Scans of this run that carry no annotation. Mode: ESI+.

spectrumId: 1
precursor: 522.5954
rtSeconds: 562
mz_values: [118.975,171.131,177.111,184.889,270.309,283.841,296.324,298.347,342.779,500.753,505.439,520.380,520.600,522.594]
intensity_values: [12,14,13,12,12,13,11,18,12,12,13,18,19,100]

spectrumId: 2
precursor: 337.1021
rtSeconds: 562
mz_values: [129.991,185.890,190.897,192.157,200.947,210.948,244.846,252.879,297.060,310.927,319.145,337.103]
intensity_values: [24,36,10,24,35,31,43,42,40,25,56,100]

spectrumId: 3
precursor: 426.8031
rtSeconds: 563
mz_values: [90.976,129.059,149.137,162.910,184.880,188.927,190.894,244.852,245.842,252.880,257.249,271.892,310.838,413.386]
intensity_values: [100,50,59,43,42,44,43,38,47,50,49,42,52,38]

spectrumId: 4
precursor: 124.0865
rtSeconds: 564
mz_values: [83.056,124.087]
intensity_values: [15,100]

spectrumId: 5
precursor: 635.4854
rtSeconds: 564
mz_values: [115.111,173.151,185.124,187.134,214.151,238.910,269.032,292.114,318.794,332.835,443.846,626.953,627.470,635.486]
intensity_values: [100,60,40,41,44,44,41,59,47,38,40,43,45,71]

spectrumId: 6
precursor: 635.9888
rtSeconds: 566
mz_values: [101.093,115.112,117.081,159.136,173.149,214.154,231.188,243.178,269.717,272.195,284.817,301.211,407.282,445.737]
intensity_values: [71,50,67,60,51,63,71,55,54,51,100,50,58,53]

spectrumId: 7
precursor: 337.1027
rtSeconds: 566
mz_values: [79.948,277.895,310.248,337.105]
intensity_values: [12,30,31,100]

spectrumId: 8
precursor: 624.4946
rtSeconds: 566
mz_values: [92.096,122.076,123.130,169.100,222.193,240.162,278.205,303.104,308.214,309.215,326.884,352.826,402.350,624.494]
intensity_values: [19,19,21,22,20,23,19,20,20,18,20,24,53,100]

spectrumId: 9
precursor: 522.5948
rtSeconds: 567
mz_values: [99.122,148.935,164.918,190.900,192.896,226.955,242.851,270.316,285.959,298.347,386.139,451.666,520.579,522.597]
intensity_values: [6,8,7,15,8,7,7,7,6,12,6,7,11,100]

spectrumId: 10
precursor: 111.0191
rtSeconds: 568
mz_values: [93.032,106.013,107.014,108.952]
intensity_values: [86,100,100,17]

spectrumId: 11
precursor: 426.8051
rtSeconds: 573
mz_values: [90.978,97.098,115.082,135.113,186.883,202.899,242.844,242.893,277.133,289.909,310.842,338.223,411.356,425.302]
intensity_values: [100,41,55,41,40,53,45,37,44,53,39,42,41,47]

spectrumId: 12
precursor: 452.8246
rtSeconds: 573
mz_values: [85.103,90.976,158.966,169.041,189.001,216.924,226.221,226.946,245.226,253.026,272.266,285.804,302.824,317.018]
intensity_values: [52,53,43,43,39,100,38,56,38,50,56,39,47,41]

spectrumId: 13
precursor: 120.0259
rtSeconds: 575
mz_values: [97.950,100.019,111.020]
intensity_values: [80,100,85]

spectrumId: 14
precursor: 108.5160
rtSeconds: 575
mz_values: [100.512]
intensity_values: [100]

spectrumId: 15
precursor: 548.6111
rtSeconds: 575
mz_values: [101.075,158.963,184.051,218.916,265.188,275.969,312.756,352.795,412.865,466.325,528.984,537.005,546.591,548.613]
intensity_values: [24,45,23,22,23,23,22,27,27,35,24,28,44,100]

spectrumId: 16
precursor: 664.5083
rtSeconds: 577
mz_values: [115.110,117.091,164.105,172.126,173.159,175.137,281.209,298.741,302.209,367.354,386.292,655.993,656.508,664.505]
intensity_values: [100,44,42,45,86,87,44,84,42,88,42,76,46,58]

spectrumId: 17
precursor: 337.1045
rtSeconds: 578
mz_values: [108.908,164.916,184.913,200.953,269.877,270.887,278.800,291.933,337.104]
intensity_values: [33,27,23,13,7,30,23,33,100]

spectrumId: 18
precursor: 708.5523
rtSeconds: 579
mz_values: [82.946,117.092,261.084,299.207,300.301,302.825,352.805,392.275,393.290,402.331,468.720,472.835,642.428,708.561]
intensity_values: [27,26,31,29,26,27,26,30,34,40,27,27,26,100]

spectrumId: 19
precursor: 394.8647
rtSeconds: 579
mz_values: [90.976,158.965,172.118,184.889,197.058,226.958,311.791,322.265,323.111,336.271,350.888,355.948,377.335,393.219]
intensity_values: [100,37,30,43,35,92,27,27,32,37,35,33,27,35]

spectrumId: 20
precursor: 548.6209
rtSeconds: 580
mz_values: [101.075,184.908,233.187,243.945,262.246,298.342,309.213,324.374,408.856,478.763,502.722,527.991,531.503,546.604]
intensity_values: [93,70,82,84,66,100,78,91,68,71,77,86,68,70]

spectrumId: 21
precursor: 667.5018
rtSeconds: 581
mz_values: [115.121,117.090,159.134,173.155,206.146,226.948,272.188,285.818,301.236,328.256,402.359,408.748,559.381,648.564]
intensity_values: [56,46,51,67,64,58,100,47,45,49,59,45,50,49]

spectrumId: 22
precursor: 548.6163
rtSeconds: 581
mz_values: [107.973,117.958,190.017,250.264,282.822,285.809,290.946,294.938,298.265,331.267,367.004,388.872,409.991,548.612]
intensity_values: [34,30,32,36,36,36,36,36,31,33,32,31,42,100]

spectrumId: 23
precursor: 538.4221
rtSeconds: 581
mz_values: [177.115,211.125,216.927,268.010,282.276,300.170,313.373,342.799,385.473,516.848,523.495,536.299,536.619,538.423]
intensity_values: [18,18,21,19,24,21,18,18,19,19,18,18,100,31]

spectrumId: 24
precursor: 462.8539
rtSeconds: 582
mz_values: [90.977,99.117,158.962,184.897,190.903,226.951,226.979,239.151,288.132,292.947,293.162,443.203,460.315,460.409]
intensity_values: [78,49,30,37,39,100,31,49,34,28,34,31,42,45]

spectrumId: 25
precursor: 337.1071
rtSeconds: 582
mz_values: [93.028,168.053,169.166,169.215,224.881,254.043,267.873,274.009,280.870,282.181,299.125,321.185,321.317,337.107]
intensity_values: [31,35,30,13,14,9,6,20,12,11,20,31,22,100]

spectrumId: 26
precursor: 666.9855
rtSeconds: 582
mz_values: [115.116,173.152,243.179,267.239,284.816,299.754,334.277,334.837,334.899,339.722,357.770,545.370,554.952,664.511]
intensity_values: [56,100,61,59,58,83,55,56,59,59,63,61,56,97]

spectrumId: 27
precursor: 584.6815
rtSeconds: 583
mz_values: [91.056,108.089,133.088,175.126,207.871,249.875,301.202,302.822,455.185,514.821,536.309,545.519,569.835,582.442]
intensity_values: [89,76,100,70,75,78,81,81,86,70,75,75,75,81]

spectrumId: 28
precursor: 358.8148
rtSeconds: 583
mz_values: [161.132,163.037,172.116,184.886,190.905,192.988,204.798,232.896,242.854,293.891,310.838,331.875,342.203,357.219]
intensity_values: [53,68,39,46,100,33,23,41,34,52,31,26,50,32]

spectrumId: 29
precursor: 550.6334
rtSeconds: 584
mz_values: [149.069,175.984,210.883,216.895,218.920,270.980,284.838,298.351,336.804,337.256,359.770,416.108,548.615,550.631]
intensity_values: [20,24,28,27,23,21,23,38,20,26,22,20,100,88]

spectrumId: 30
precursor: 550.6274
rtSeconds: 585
mz_values: [80.950,98.918,153.812,216.067,298.336,347.792,374.736,381.330,431.709,528.961,547.610,548.492,548.619,550.625]
intensity_values: [27,28,24,27,30,28,20,22,26,23,23,24,48,100]

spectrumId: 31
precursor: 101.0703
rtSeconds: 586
mz_values: [83.377,101.068]
intensity_values: [5,100]

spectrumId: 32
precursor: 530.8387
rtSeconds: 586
mz_values: [90.970,132.979,158.964,168.031,171.134,183.009,210.131,226.949,230.966,270.249,302.795,348.778,404.789,460.751]
intensity_values: [50,25,100,30,65,29,31,37,31,37,35,23,27,27]

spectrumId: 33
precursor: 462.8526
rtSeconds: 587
mz_values: [80.950,82.991,90.978,158.967,164.913,170.972,184.875,186.883,223.945,226.955,231.184,387.116,402.823,460.299]
intensity_values: [38,27,37,57,35,31,32,29,28,100,31,29,32,27]

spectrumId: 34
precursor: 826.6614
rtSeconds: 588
mz_values: [128.919,161.123,213.186,227.201,242.850,293.708,309.121,422.799,488.804,560.813,643.393,657.692,823.615,826.657]
intensity_values: [59,55,49,100,47,57,48,46,70,56,48,50,89,53]

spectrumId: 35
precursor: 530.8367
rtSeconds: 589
mz_values: [158.958,164.916,223.951,225.098,226.957,227.953,242.853,249.205,279.192,298.866,335.123,360.991,407.803,457.834]
intensity_values: [50,50,45,54,100,44,59,50,51,44,42,58,42,47]

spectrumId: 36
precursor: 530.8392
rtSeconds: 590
mz_values: [149.151,158.963,168.039,174.084,184.891,204.911,226.953,248.120,252.890,346.791,364.850,416.853,438.862,528.393]
intensity_values: [21,53,20,21,24,17,100,18,21,20,21,18,20,18]

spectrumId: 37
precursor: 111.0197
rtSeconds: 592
mz_values: [101.051]
intensity_values: [100]

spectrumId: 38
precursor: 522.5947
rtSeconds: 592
mz_values: [216.924,218.914,226.951,240.248,242.887,247.851,268.816,270.972,288.836,315.953,322.849,372.227,520.571,522.596]
intensity_values: [12,14,13,12,11,11,10,12,14,10,12,12,12,100]

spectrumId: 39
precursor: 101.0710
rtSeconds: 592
mz_values: [94.512,101.070]
intensity_values: [57,100]

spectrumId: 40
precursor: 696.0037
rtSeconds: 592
mz_values: [151.149,158.959,173.155,214.156,231.191,269.717,362.938,528.713,549.460,679.678,682.381,693.125,693.613,696.002]
intensity_values: [51,78,100,45,41,62,54,41,41,42,49,50,50,43]

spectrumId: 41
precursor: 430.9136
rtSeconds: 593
mz_values: [90.978,91.001,158.961,184.883,226.197,226.950,228.953,230.898,232.902,294.934,296.904,301.905,362.924,429.354]
intensity_values: [61,30,62,30,47,100,28,30,35,71,30,32,48,34]

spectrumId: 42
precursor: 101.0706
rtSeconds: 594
mz_values: [100.511,101.071]
intensity_values: [49,100]

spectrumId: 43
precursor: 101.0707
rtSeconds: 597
mz_values: [100.341,101.069]
intensity_values: [13,100]

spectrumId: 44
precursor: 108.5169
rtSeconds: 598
mz_values: [74.938,86.004,88.025,89.000,96.008,97.027,97.966,98.013,100.013,106.025]
intensity_values: [17,7,19,20,16,24,14,100,20,16]

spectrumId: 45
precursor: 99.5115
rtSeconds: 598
mz_values: [74.937,79.015,88.003,88.024,91.025,97.010,97.030,97.917,98.007]
intensity_values: [23,27,39,69,26,96,52,26,100]

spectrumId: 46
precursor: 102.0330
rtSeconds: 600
mz_values: [79.016,79.102,84.959,88.023,88.120,90.017,91.020,91.033,91.925,93.860,97.029,97.121,98.131,102.032]
intensity_values: [27,3,24,100,5,11,5,4,3,5,54,3,8,10]

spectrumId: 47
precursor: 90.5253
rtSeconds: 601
mz_values: [79.016,87.002,87.865,88.023]
intensity_values: [53,30,5,100]

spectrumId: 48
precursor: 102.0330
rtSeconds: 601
mz_values: [79.018,84.956,88.023,89.024,91.029,97.028,99.892,100.034]
intensity_values: [23,5,100,7,13,35,6,7]

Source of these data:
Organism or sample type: Homo sapiens
Mass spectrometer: maXis
Sample: method: C18 positive ESI, maXis Q-TOF; clinical group: healthy; treatment: no beauty products; material: skin swab, Face; time: week 1.5
Data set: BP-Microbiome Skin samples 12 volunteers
